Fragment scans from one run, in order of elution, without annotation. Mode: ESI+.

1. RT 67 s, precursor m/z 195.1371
(107.085 100)
(121.158 11)
(130.005 34)
(132.023 17)
(135.061 36)
(135.949 41)
(156.962 49)
(158.963 37)
(180.097 58)

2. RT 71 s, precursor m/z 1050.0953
(103.068 50)
(114.104 54)
(115.082 44)
(129.050 100)
(357.114 26)
(565.821 32)
(623.015 17)
(775.171 41)
(778.882 35)
(781.935 28)
(791.413 17)
(871.677 29)
(884.137 35)
(921.987 39)
(934.127 35)
(943.965 34)
(944.008 17)
(983.930 29)
(1005.938 26)

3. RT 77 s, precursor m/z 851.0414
(249.275 10)
(267.166 23)
(299.210 33)
(339.942 21)
(478.020 35)
(541.943 32)
(550.950 36)
(593.026 33)
(596.453 25)
(597.080 9)
(622.056 22)
(675.611 32)
(675.968 76)
(758.383 38)
(758.641 27)
(790.008 35)
(807.898 16)
(807.992 100)
(808.967 23)
(809.986 19)
(823.558 6)
(851.047 30)

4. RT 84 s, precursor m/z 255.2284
(86.952 59)
(107.087 66)
(149.133 58)
(150.910 55)
(151.035 61)
(153.094 69)
(174.155 56)
(195.960 55)
(197.085 69)
(209.121 100)
(213.068 67)
(213.918 16)
(214.078 62)
(218.986 64)
(219.209 94)
(232.089 41)
(235.134 69)
(237.220 75)
(238.235 64)
(251.126 59)
(253.180 56)

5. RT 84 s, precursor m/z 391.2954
(149.021 100)
(273.179 26)
(289.038 54)
(292.027 41)
(307.997 33)
(311.170 44)
(314.924 38)
(329.177 41)
(331.007 30)
(331.185 28)
(338.161 23)
(370.308 6)
(389.281 33)

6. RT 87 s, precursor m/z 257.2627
(101.061 74)
(110.103 28)
(110.130 28)
(111.082 11)
(119.012 80)
(123.118 85)
(139.109 81)
(151.921 76)
(161.043 61)
(168.030 50)
(169.932 96)
(197.188 83)
(215.010 80)
(215.206 98)
(219.211 87)
(219.935 100)
(236.947 65)
(237.232 61)
(241.181 76)
(255.243 87)

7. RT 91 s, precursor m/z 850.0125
(246.024 35)
(287.990 21)
(299.926 38)
(313.206 33)
(319.952 36)
(391.034 33)
(431.935 30)
(445.118 30)
(451.955 21)
(452.950 30)
(500.061 31)
(523.964 28)
(543.960 25)
(675.336 26)
(675.955 30)
(734.863 29)
(807.880 26)
(807.997 100)
(808.956 25)
(809.041 49)
(812.526 29)
(848.284 23)

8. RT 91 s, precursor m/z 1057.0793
(136.076 47)
(327.115 33)
(413.267 43)
(473.129 52)
(476.260 30)
(541.026 52)
(547.391 28)
(611.006 32)
(619.353 30)
(695.895 34)
(726.712 29)
(761.351 40)
(799.035 29)
(831.786 32)
(869.163 34)
(940.897 27)
(943.997 100)
(945.035 31)
(949.335 44)
(976.907 30)
(994.295 26)
(1038.878 41)

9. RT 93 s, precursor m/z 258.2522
(126.050 80)
(136.120 80)
(155.068 70)
(168.929 16)
(198.911 55)
(213.202 80)
(215.194 100)
(220.216 64)
(242.091 75)
(258.250 71)

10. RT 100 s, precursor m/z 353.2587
(97.990 44)
(197.071 46)
(203.257 30)
(237.217 45)
(283.141 34)
(289.109 33)
(292.112 100)
(297.172 39)
(310.149 23)
(311.180 26)
(312.189 32)
(321.171 31)
(327.169 36)
(331.123 46)
(331.210 29)

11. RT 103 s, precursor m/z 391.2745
(149.021 100)
(165.035 18)
(167.036 27)
(255.170 26)
(273.028 19)
(286.176 40)
(286.200 17)
(313.199 23)
(328.167 29)
(329.221 19)
(330.189 29)
(335.148 38)
(348.003 37)
(352.197 25)
(373.955 10)
(375.932 19)
(389.190 28)

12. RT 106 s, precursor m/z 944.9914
(210.202 6)
(227.854 48)
(268.225 36)
(301.161 56)
(324.999 40)
(504.227 32)
(509.164 33)
(529.414 47)
(584.584 40)
(619.146 31)
(622.180 44)
(674.349 15)
(691.052 16)
(729.876 38)
(746.917 31)
(771.053 44)
(771.219 46)
(870.590 44)
(942.877 37)
(944.997 100)

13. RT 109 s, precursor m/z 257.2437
(111.078 71)
(185.145 50)
(215.197 100)
(219.214 50)
(223.105 49)
(237.219 47)
(237.999 65)
(255.122 41)
(257.247 37)

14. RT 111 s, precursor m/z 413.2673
(125.136 26)
(195.098 24)
(259.820 35)
(299.203 20)
(305.140 29)
(315.153 18)
(316.915 25)
(324.149 23)
(342.166 20)
(352.212 17)
(352.279 19)
(353.030 26)
(371.239 24)
(376.843 23)
(387.187 27)
(411.402 30)
(413.265 100)

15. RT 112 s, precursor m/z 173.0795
(125.965 35)
(130.989 5)
(132.005 48)
(138.949 100)
(156.106 45)
(156.967 51)
(157.025 51)

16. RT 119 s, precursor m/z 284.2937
(123.113 44)
(153.126 54)
(154.098 44)
(229.211 60)
(237.180 36)
(243.232 100)
(265.273 61)
(266.253 40)
(267.163 10)
(269.269 64)
(282.130 52)
(284.293 35)

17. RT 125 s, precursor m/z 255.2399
(95.088 100)
(97.058 83)
(103.074 73)
(125.064 78)
(125.098 75)
(126.102 68)
(131.107 83)
(135.119 98)
(153.125 80)
(153.158 75)
(165.957 70)
(167.030 73)
(171.129 70)
(181.157 87)
(195.178 77)
(197.197 80)
(199.175 68)
(211.934 85)
(215.034 85)
(219.211 68)
(221.011 73)
(237.226 97)

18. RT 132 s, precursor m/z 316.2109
(105.031 73)
(150.058 53)
(214.955 71)
(228.994 69)
(254.928 65)
(257.260 82)
(273.186 100)
(291.969 12)

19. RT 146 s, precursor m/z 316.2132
(93.025 21)
(95.086 31)
(102.093 28)
(105.035 31)
(139.114 25)
(145.099 25)
(175.042 19)
(197.023 21)
(220.006 24)
(246.974 29)
(255.195 27)
(256.080 23)
(273.140 27)
(274.127 22)
(276.956 44)
(279.163 27)
(286.072 35)
(295.233 34)
(303.282 28)
(313.202 23)
(314.168 31)
(316.211 100)

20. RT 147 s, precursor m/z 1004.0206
(223.867 36)
(291.099 31)
(336.092 32)
(368.961 46)
(388.810 43)
(491.270 23)
(499.367 33)
(545.935 19)
(594.156 27)
(611.188 33)
(615.165 29)
(703.159 36)
(728.565 28)
(750.773 46)
(789.980 26)
(846.662 23)
(851.347 28)
(869.680 39)
(898.117 65)
(924.050 27)
(943.998 100)
(944.994 30)

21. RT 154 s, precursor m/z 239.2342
(78.961 48)
(113.054 32)
(120.992 66)
(129.051 100)
(134.115 58)
(141.052 42)
(154.135 60)
(181.051 52)
(189.071 82)
(197.021 12)
(199.060 50)
(200.995 60)
(237.223 100)

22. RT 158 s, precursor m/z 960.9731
(171.860 65)
(223.090 84)
(292.950 69)
(293.144 73)
(300.923 67)
(383.970 88)
(387.927 100)
(467.974 55)
(569.938 43)
(676.491 88)
(677.086 69)
(799.981 61)
(823.267 49)
(825.985 71)
(843.994 69)
(847.369 71)
(864.376 41)
(867.011 88)
(916.371 49)
(957.964 55)
(958.013 43)
(958.981 53)

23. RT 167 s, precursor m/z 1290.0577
(170.794 16)
(303.977 20)
(307.184 24)
(313.985 24)
(317.248 15)
(364.999 28)
(365.094 6)
(368.834 19)
(369.037 100)
(370.039 20)
(371.025 40)
(376.971 3)
(707.329 8)
(781.920 3)
(859.859 3)
(867.515 20)
(969.561 16)
(1127.012 16)
(1184.199 20)
(1287.931 13)

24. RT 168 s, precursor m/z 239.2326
(109.061 75)
(109.119 22)
(112.131 37)
(121.097 78)
(129.051 41)
(139.106 75)
(149.138 88)
(180.067 90)
(181.054 73)
(200.049 59)
(223.117 100)
(237.225 96)

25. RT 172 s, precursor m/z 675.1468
(141.019 16)
(159.961 15)
(230.986 18)
(248.992 16)
(281.843 21)
(295.001 16)
(300.006 17)
(303.994 21)
(305.989 19)
(337.100 18)
(369.035 100)
(370.070 16)
(371.027 45)
(377.083 20)
(423.223 17)
(521.394 17)
(545.089 22)
(591.370 18)
(615.294 15)
(633.301 17)
(645.510 17)
(658.484 17)

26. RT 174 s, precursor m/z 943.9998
(209.087 11)
(325.228 10)
(499.047 14)
(533.410 13)
(567.100 10)
(617.088 11)
(664.447 15)
(683.399 9)
(705.135 14)
(705.791 12)
(720.064 11)
(726.868 10)
(753.448 12)
(761.067 12)
(764.018 16)
(768.376 18)
(773.681 18)
(857.154 16)
(857.433 10)
(869.064 13)
(940.990 17)
(943.989 100)

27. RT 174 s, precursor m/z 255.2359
(103.074 73)
(111.076 69)
(127.114 100)
(129.089 67)
(153.131 91)
(163.149 67)
(167.144 98)
(208.839 53)
(209.075 82)
(209.752 60)
(213.069 33)
(219.209 73)
(240.024 91)

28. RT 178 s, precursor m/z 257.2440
(75.956 46)
(105.070 39)
(118.975 12)
(139.111 45)
(143.107 38)
(149.131 65)
(150.136 35)
(153.119 55)
(172.063 26)
(174.965 36)
(219.207 36)
(229.868 41)
(237.229 50)
(255.160 33)
(257.247 100)

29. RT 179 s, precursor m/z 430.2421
(147.118 20)
(201.072 27)
(277.801 23)
(307.020 20)
(320.027 9)
(338.897 22)
(362.945 18)
(371.895 22)
(372.194 15)
(372.240 17)
(376.175 8)
(387.269 25)
(395.265 25)
(400.274 6)
(430.241 100)

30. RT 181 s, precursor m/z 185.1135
(85.893 30)
(97.967 38)
(98.987 32)
(113.964 22)
(117.959 22)
(121.097 28)
(123.120 23)
(124.074 30)
(127.073 28)
(128.960 25)
(141.019 27)
(141.956 50)
(143.929 27)
(143.958 54)
(143.997 39)
(147.115 22)
(149.946 14)
(159.966 26)
(163.110 27)
(167.002 21)
(183.071 25)
(185.115 100)

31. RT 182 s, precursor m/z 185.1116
(101.948 23)
(125.988 36)
(133.075 25)
(141.954 30)
(143.958 39)
(161.966 33)
(164.134 25)
(185.115 100)

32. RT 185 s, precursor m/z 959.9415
(175.037 79)
(331.192 86)
(365.159 91)
(484.934 51)
(496.973 77)
(507.217 100)
(662.750 86)
(691.288 56)
(701.108 81)
(706.896 58)
(713.388 58)
(713.957 28)
(844.526 14)
(883.563 72)
(894.804 14)
(915.022 28)
(916.094 74)
(934.243 49)
(940.190 70)
(941.051 47)
(957.023 77)
(957.127 30)

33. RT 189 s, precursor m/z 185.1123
(127.073 32)
(143.958 31)
(145.105 37)
(155.048 33)
(156.137 29)
(162.017 36)
(163.118 100)
(166.961 29)
(169.077 36)
(185.114 69)

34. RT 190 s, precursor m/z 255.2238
(109.105 53)
(117.092 85)
(125.093 66)
(139.114 83)
(142.888 87)
(168.996 72)
(177.118 100)
(215.197 92)
(218.860 68)
(223.126 43)
(239.167 100)

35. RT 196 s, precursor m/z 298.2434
(88.026 10)
(127.152 47)
(129.056 52)
(135.001 27)
(220.207 32)
(239.237 100)
(239.950 48)
(255.218 41)
(257.247 29)
(258.036 24)
(258.251 41)
(262.267 18)
(280.104 37)
(296.253 18)

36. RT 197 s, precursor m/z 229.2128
(103.072 58)
(119.081 38)
(127.076 70)
(145.928 67)
(169.020 63)
(183.101 58)
(186.956 20)
(188.989 68)
(200.965 25)
(209.185 100)

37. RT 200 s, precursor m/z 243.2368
(101.958 24)
(116.004 100)
(123.118 94)
(127.042 94)
(140.115 69)
(157.919 10)
(182.052 73)
(185.115 76)
(185.977 25)
(199.976 55)
(219.184 82)

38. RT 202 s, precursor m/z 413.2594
(295.746 21)
(296.202 85)
(311.184 96)
(320.166 100)
(321.278 50)
(323.221 71)
(324.166 96)
(331.189 67)
(343.172 69)
(344.970 27)
(370.722 21)
(372.248 54)
(391.149 60)
(392.228 69)
(402.711 87)

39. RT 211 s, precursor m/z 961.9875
(425.096 18)
(462.903 23)
(482.824 15)
(504.084 27)
(505.228 21)
(542.861 22)
(565.404 26)
(673.373 18)
(695.533 22)
(705.463 23)
(771.158 21)
(777.999 43)
(791.957 15)
(817.680 21)
(821.367 22)
(832.303 19)
(849.537 24)
(867.222 28)
(893.994 21)
(919.994 15)
(958.008 12)
(959.947 100)

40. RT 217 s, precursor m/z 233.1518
(110.038 100)
(132.953 67)
(147.115 100)
(231.025 70)
(231.083 30)
(231.134 91)
(231.156 65)

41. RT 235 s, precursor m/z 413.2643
(193.040 39)
(205.799 13)
(213.272 14)
(235.097 25)
(245.098 22)
(261.176 17)
(266.952 32)
(267.111 37)
(268.107 50)
(286.011 17)
(293.191 24)
(300.968 31)
(301.151 34)
(329.091 34)
(351.181 28)
(388.892 28)
(410.258 31)
(411.210 21)
(411.239 38)
(413.262 100)

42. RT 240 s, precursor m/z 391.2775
(149.028 100)
(167.030 29)
(232.965 53)
(326.122 50)
(389.198 31)
(389.237 11)

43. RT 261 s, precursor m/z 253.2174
(115.078 44)
(129.828 40)
(133.843 51)
(149.128 48)
(157.117 43)
(163.144 32)
(171.904 31)
(177.165 49)
(181.129 49)
(183.004 36)
(193.126 37)
(195.095 39)
(211.980 38)
(215.037 40)
(223.135 45)
(233.224 31)
(237.220 31)
(251.120 33)
(251.164 100)

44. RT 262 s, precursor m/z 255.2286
(109.101 46)
(111.038 38)
(113.964 62)
(125.129 38)
(133.045 52)
(138.134 47)
(139.116 44)
(153.121 43)
(159.142 61)
(163.145 61)
(177.163 46)
(178.115 45)
(181.049 43)
(185.967 35)
(196.970 40)
(211.106 36)
(211.978 42)
(219.204 100)
(221.216 36)
(225.227 36)
(235.205 63)
(252.953 38)

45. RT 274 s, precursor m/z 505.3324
(226.963 11)
(250.178 9)
(298.979 18)
(317.759 24)
(324.780 23)
(356.757 35)
(414.150 18)
(422.814 7)
(445.185 24)
(459.198 21)
(468.108 35)
(474.906 23)
(486.219 3)
(487.519 11)
(490.111 22)
(505.336 100)

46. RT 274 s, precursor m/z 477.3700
(187.032 25)
(193.965 29)
(235.128 43)
(239.056 35)
(250.174 100)
(251.189 35)
(252.190 34)
(269.112 15)
(287.791 55)
(328.712 11)
(361.305 25)
(401.214 55)
(451.515 44)
(475.327 36)

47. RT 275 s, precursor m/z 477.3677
(230.898 23)
(248.086 16)
(250.177 100)
(251.178 25)
(252.026 8)
(252.778 12)
(280.928 24)
(301.161 15)
(321.388 20)
(381.148 22)
(404.278 34)
(408.145 20)
(416.031 27)
(418.882 16)
(441.288 25)
(475.316 29)

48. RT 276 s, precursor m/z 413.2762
(148.975 100)
(211.225 26)
(252.035 57)
(283.268 96)
(299.199 85)
(388.217 78)
(389.234 72)
(393.178 72)
(411.303 74)

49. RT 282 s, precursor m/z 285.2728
(104.970 44)
(111.084 36)
(121.099 44)
(132.990 38)
(151.152 34)
(153.124 71)
(171.075 41)
(181.161 35)
(195.095 38)
(214.200 37)
(215.011 37)
(219.172 33)
(243.229 83)
(247.246 49)
(251.208 43)
(256.115 63)
(265.247 43)
(268.257 34)
(272.975 48)
(275.150 36)
(283.153 100)
(283.274 34)

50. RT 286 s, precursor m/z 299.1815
(95.084 8)
(109.103 7)
(110.999 7)
(116.069 6)
(149.853 6)
(162.050 6)
(165.929 6)
(186.045 7)
(207.132 6)
(213.839 7)
(238.226 6)
(240.235 6)
(257.069 6)
(257.250 32)
(258.238 7)
(275.258 6)
(279.209 8)
(288.203 7)
(297.078 7)
(297.169 6)
(297.244 14)
(299.183 100)

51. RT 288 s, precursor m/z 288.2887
(156.935 24)
(196.013 18)
(215.221 4)
(217.009 10)
(233.096 24)
(271.199 24)
(288.290 100)

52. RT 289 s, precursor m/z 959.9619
(344.168 17)
(419.383 13)
(434.853 16)
(457.055 16)
(495.098 17)
(573.836 15)
(734.993 19)
(749.280 13)
(783.393 14)
(792.959 14)
(793.016 22)
(808.056 15)
(820.352 17)
(822.040 17)
(874.876 13)
(885.286 18)
(901.616 18)
(919.513 16)
(922.188 19)
(954.998 15)
(957.958 13)
(959.965 100)

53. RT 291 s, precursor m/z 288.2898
(97.056 12)
(133.079 12)
(144.094 20)
(181.046 20)
(187.067 16)
(189.846 12)
(191.848 7)
(209.098 15)
(220.934 13)
(231.140 22)
(245.077 33)
(246.977 4)
(288.288 100)

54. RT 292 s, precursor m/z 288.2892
(97.909 14)
(106.082 9)
(156.138 11)
(157.030 8)
(157.064 7)
(159.134 9)
(161.015 7)
(166.917 13)
(188.863 10)
(190.870 9)
(204.055 8)
(222.906 9)
(244.241 11)
(245.079 19)
(246.086 10)
(254.128 9)
(256.931 12)
(263.132 7)
(273.146 7)
(279.934 12)
(286.267 7)
(288.291 100)

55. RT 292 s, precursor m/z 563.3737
(178.963 12)
(244.088 2)
(258.839 24)
(280.054 16)
(341.915 18)
(347.150 28)
(348.248 19)
(356.043 3)
(371.246 15)
(390.928 21)
(402.271 20)
(416.701 17)
(447.376 13)
(450.868 11)
(452.810 21)
(480.220 14)
(485.135 3)
(519.110 18)
(522.394 10)
(544.071 13)
(563.372 100)

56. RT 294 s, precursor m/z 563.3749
(226.958 13)
(257.119 8)
(273.166 11)
(333.194 9)
(336.936 7)
(339.234 10)
(362.926 8)
(423.772 8)
(424.883 7)
(425.892 7)
(430.902 6)
(432.423 8)
(453.144 6)
(457.945 5)
(473.072 6)
(522.343 8)
(523.413 6)
(548.612 6)
(556.631 6)
(556.974 5)
(563.379 100)

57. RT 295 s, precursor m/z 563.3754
(135.003 4)
(226.960 10)
(239.093 6)
(264.959 4)
(268.926 4)
(281.211 7)
(282.006 5)
(288.923 4)
(292.946 6)
(293.164 5)
(296.057 6)
(305.167 5)
(313.181 4)
(337.111 4)
(424.907 4)
(477.755 5)
(497.132 4)
(498.904 4)
(505.338 9)
(534.016 5)
(536.734 6)
(563.378 100)

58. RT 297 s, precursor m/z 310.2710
(126.008 56)
(242.143 24)
(261.987 38)
(263.119 37)
(263.943 30)
(269.994 32)
(271.271 46)
(290.186 34)
(303.185 30)
(308.200 50)
(310.271 100)

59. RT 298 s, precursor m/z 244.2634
(109.080 7)
(135.003 5)
(135.050 5)
(137.093 7)
(137.130 5)
(142.914 5)
(167.144 7)
(168.112 5)
(175.026 3)
(177.035 7)
(182.167 8)
(183.038 7)
(187.083 11)
(187.143 5)
(191.134 8)
(201.148 9)
(204.066 5)
(208.172 10)
(213.214 7)
(220.024 7)
(242.199 5)
(244.263 100)

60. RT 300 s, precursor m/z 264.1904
(136.120 61)
(177.998 35)
(191.222 100)
(224.865 31)
(247.252 69)

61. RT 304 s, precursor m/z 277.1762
(99.025 29)
(196.152 42)
(213.074 44)
(230.094 38)
(251.034 50)
(255.128 10)
(257.237 32)
(277.175 100)

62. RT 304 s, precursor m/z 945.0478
(301.209 57)
(439.171 91)
(573.139 53)
(588.145 60)
(672.752 49)
(711.320 64)
(725.130 91)
(729.606 55)
(761.263 66)
(781.544 68)
(799.788 62)
(800.041 66)
(809.810 51)
(846.846 60)
(857.583 98)
(878.310 70)
(884.473 81)
(893.969 53)
(902.409 77)
(907.463 68)
(925.060 100)
(943.529 94)

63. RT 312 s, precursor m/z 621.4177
(175.131 9)
(199.060 11)
(210.759 8)
(267.922 9)
(302.926 12)
(357.171 10)
(380.267 11)
(383.109 9)
(399.271 8)
(415.078 11)
(427.167 9)
(430.287 8)
(465.017 10)
(465.214 9)
(511.745 9)
(512.128 9)
(545.335 8)
(545.512 12)
(551.876 9)
(562.517 11)
(602.877 9)
(621.417 100)

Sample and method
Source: Homo sapiens
Instrument: maXis
Preparation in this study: Skin swabs extracted in 50% ethanol, analysed by LC-MS/MS on a Bruker maXis qTOF.
Run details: material: facial skin swab; time: day 5
Dataset: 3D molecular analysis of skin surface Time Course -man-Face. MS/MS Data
